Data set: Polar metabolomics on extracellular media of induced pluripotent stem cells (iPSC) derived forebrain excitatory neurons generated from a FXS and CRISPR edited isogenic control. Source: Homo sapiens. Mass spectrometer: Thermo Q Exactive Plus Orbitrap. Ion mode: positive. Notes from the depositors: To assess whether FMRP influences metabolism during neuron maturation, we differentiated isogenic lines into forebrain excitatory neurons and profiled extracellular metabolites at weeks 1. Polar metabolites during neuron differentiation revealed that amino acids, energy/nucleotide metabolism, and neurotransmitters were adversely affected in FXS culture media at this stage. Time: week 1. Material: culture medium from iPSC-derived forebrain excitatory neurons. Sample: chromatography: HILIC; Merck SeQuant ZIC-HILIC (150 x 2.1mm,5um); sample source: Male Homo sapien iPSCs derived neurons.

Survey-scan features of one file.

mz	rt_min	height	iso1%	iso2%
313.067	6.59	1.6e5	-	-
320.143	6.59	1.3e5	-	-
222.097	6.59	1.3e5	-	-
300.195	6.59	6.5e4	-	-
106.053	6.59	6.2e4	-	-
73.078	6.62	4.2e5	-	-
298.161	6.62	3.2e5	-	-
238.086	6.62	2.8e5	-	-
100.076	6.62	2.7e5	-	-
256.059	6.62	1.8e5	-	-
245.161	6.62	1.5e5	-	-
293.080	6.62	1.4e5	-	-
336.120	6.62	1.3e5	-	-
277.191	6.62	1.1e5	-	-
94.066	6.62	9.6e4	-	-
260.113	6.62	7.5e4	-	-
96.081	6.64	3.0e5	-	-
196.058	6.64	2.5e5	-	-
190.144	6.64	1.2e5	-	-
139.988	6.64	1.0e5	-	-
210.112	6.64	9.8e4	-	-
198.124	6.64	9.3e4	-	-
72.084	6.67	2.6e5	-	-
222.108	6.67	2.3e5	-	-
372.198	6.67	9.9e4	-	-
272.020	6.67	9.9e4	-	-
364.100	6.69	1.9e5	-	-
312.123	6.69	1.5e5	-	-
188.092	6.71	1.9e5	-	-
118.070	6.71	1.2e5	-	-
330.115	6.74	1.6e5	-	-
186.124	6.76	1.4e5	-	-
446.167	6.76	1.3e5	-	-
193.095	6.78	1.6e5	-	-
297.079	6.81	2.9e5	-	-
354.169	6.83	3.8e5	-	-
116.091	6.83	3.7e5	-	-
182.092	6.83	3.4e5	-	-
294.130	6.83	2.8e5	-	-
406.125	6.83	1.9e5	-	-
158.100	6.83	1.7e5	-	-
253.116	6.83	1.5e5	-	-
79.042	6.86	3.7e5	-	-
309.035	6.86	3.2e5	-	-
269.080	6.86	3.1e5	-	-
74.079	6.86	2.8e5	-	-
499.207	6.86	2.5e5	-	-
483.230	6.86	2.2e5	-	-
287.053	6.86	2.1e5	-	-
252.048	6.86	1.6e5	-	-
142.086	6.88	2.6e5	-	-
71.072	6.88	2.3e5	-	-
91.029	6.88	2.0e5	-	-
231.134	6.88	1.6e5	-	-
486.188	6.90	2.2e5	-	-
71.073	6.90	2.1e5	-	-
450.154	6.90	1.8e5	-	-
155.557	6.90	1.7e5	-	-
365.105	6.90	1.5e5	-	-
166.058	6.93	2.4e5	-	-
232.118	6.93	1.4e5	-	-
235.080	6.95	3.5e5	-	-
377.128	6.95	2.5e5	-	-
116.681	6.95	2.4e5	-	-
115.465	6.95	2.3e5	-	-
116.087	6.97	4.0e5	-	-
355.146	6.97	3.1e5	-	-
116.042	6.97	2.8e5	-	-
434.177	6.97	2.0e5	-	-
399.122	7.00	1.2e5	-	-
188.101	7.02	3.7e5	-	-
457.201	7.02	3.7e5	-	-
371.123	7.02	3.1e5	-	-
219.111	7.02	1.8e5	-	-
91.055	7.05	4.3e5	-	-
501.165	7.05	2.4e5	-	-
118.065	7.05	2.2e5	-	-
95.050	7.05	2.1e5	-	-
109.076	7.05	1.6e5	-	-
479.184	7.05	1.6e5	-	-
283.070	7.05	8.5e4	-	-
226.045	7.07	3.1e5	-	-
184.060	7.07	1.3e5	-	-
252.144	7.07	9.5e4	-	-
89.071	7.07	8.8e4	-	-
84.045	7.09	2.2e5	-	-
200.103	7.09	1.8e5	-	-
252.048	7.09	1.4e5	-	-
232.040	7.12	1.0e5	-	-
251.054	7.14	1.1e5	-	-
446.167	7.14	8.0e4	-	-
576.193	7.14	5.5e4	-	-
461.138	7.14	5.3e4	-	-
190.123	7.17	6.6e4	-	-
239.149	7.17	5.4e4	-	-
219.059	7.17	5.2e4	-	-
245.150	7.17	4.2e4	-	-
216.066	7.19	1.5e5	-	-
201.123	7.19	9.2e4	-	-
170.092	7.19	6.6e4	-	-
169.076	7.19	6.0e4	-	-
97.040	7.19	5.8e4	-	-
138.091	7.19	5.6e4	-	-
235.037	7.19	5.3e4	-	-
140.107	7.19	5.1e4	-	-
146.165	7.19	4.8e4	-	-
147.055	7.19	4.3e4	-	-
137.984	7.21	8.4e4	-	-
153.139	7.21	7.5e4	-	-
135.092	7.21	6.8e4	-	-
234.185	7.21	6.4e4	-	-
180.129	7.21	5.9e4	-	-
236.164	7.21	5.3e4	-	-
164.128	7.21	4.2e4	-	-
162.076	7.21	3.7e4	-	-
144.113	7.21	3.1e4	-	-
102.092	7.24	3.1e5	-	-
147.113	7.24	2.7e5	-	-
155.118	7.24	1.2e5	-	-
139.087	7.24	1.1e5	-	-
99.092	7.24	1.1e5	-	-
333.169	7.24	8.7e4	-	-
184.095	7.24	7.1e4	-	-
200.027	7.24	6.6e4	-	-
167.093	7.24	6.1e4	-	-
200.068	7.24	5.4e4	-	-
173.129	7.24	5.3e4	-	-
344.134	7.24	5.0e4	-	-
162.929	7.24	4.8e4	-	-
163.086	7.24	4.3e4	-	-
148.043	7.24	4.2e4	-	-
120.093	7.24	4.1e4	-	-
163.110	7.26	3.1e5	-	-
218.102	7.26	2.8e5	-	-
125.038	7.26	1.5e5	-	-
179.154	7.26	1.1e5	-	-
199.087	7.26	6.9e4	-	-
120.972	7.26	5.7e4	-	-
132.089	7.26	5.0e4	-	-
85.029	7.26	4.8e4	-	-
146.154	7.26	4.5e4	-	-
210.196	7.26	4.0e4	-	-
167.154	7.26	3.5e4	-	-
290.035	7.26	3.5e4	-	-
97.992	7.29	3.2e5	-	-
103.039	7.29	1.6e5	-	-
212.033	7.29	8.8e4	-	-
210.134	7.29	7.6e4	-	-
202.921	7.29	7.5e4	-	-
91.095	7.29	5.2e4	-	-
182.190	7.29	4.6e4	-	-
195.974	7.29	4.2e4	-	-
221.074	7.29	4.1e4	-	-
88.087	7.29	3.6e4	-	-
113.035	7.29	3.0e4	-	-
207.018	7.29	2.8e4	-	-
123.055	7.31	3.0e5	-	-
156.991	7.31	2.9e5	-	-
164.067	7.31	2.6e5	-	-
141.051	7.31	1.2e5	-	-
89.108	7.31	1.0e5	-	-
137.082	7.31	8.5e4	-	-
192.138	7.31	7.8e4	-	-
82.014	7.31	6.6e4	-	-
96.958	7.31	5.3e4	-	-
329.064	7.31	4.9e4	-	-
114.092	7.33	2.8e5	-	-
162.103	7.33	2.3e5	-	-
162.045	7.33	9.9e4	-	-
188.035	7.33	8.8e4	-	-
122.006	7.33	8.6e4	-	-
152.082	7.33	8.5e4	-	-
405.199	7.33	7.9e4	-	-
186.944	7.33	7.4e4	-	-
144.927	7.33	7.1e4	-	-
162.136	7.33	6.2e4	-	-
279.191	7.33	5.5e4	-	-
164.093	7.33	4.7e4	-	-
166.065	7.33	4.6e4	-	-
175.086	7.33	4.4e4	-	-
139.098	7.33	4.3e4	-	-
103.087	7.33	4.1e4	-	-
234.148	7.33	3.6e4	-	-
136.950	7.33	3.6e4	-	-
393.297	7.33	3.2e4	-	-
116.107	7.36	2.1e5	-	-
162.124	7.36	1.2e5	-	-
147.022	7.36	6.3e4	-	-
162.086	7.36	5.7e4	-	-
193.108	7.36	5.4e4	-	-
183.149	7.36	4.8e4	-	-
128.090	7.36	3.8e4	-	-
213.123	7.38	1.1e5	-	-
149.027	7.38	8.9e4	-	-
163.098	7.38	8.8e4	-	-
154.053	7.38	6.8e4	-	-
428.275	7.38	5.6e4	-	-
137.107	7.38	4.8e4	-	-
180.138	7.38	4.5e4	-	-
210.017	7.38	4.4e4	-	-
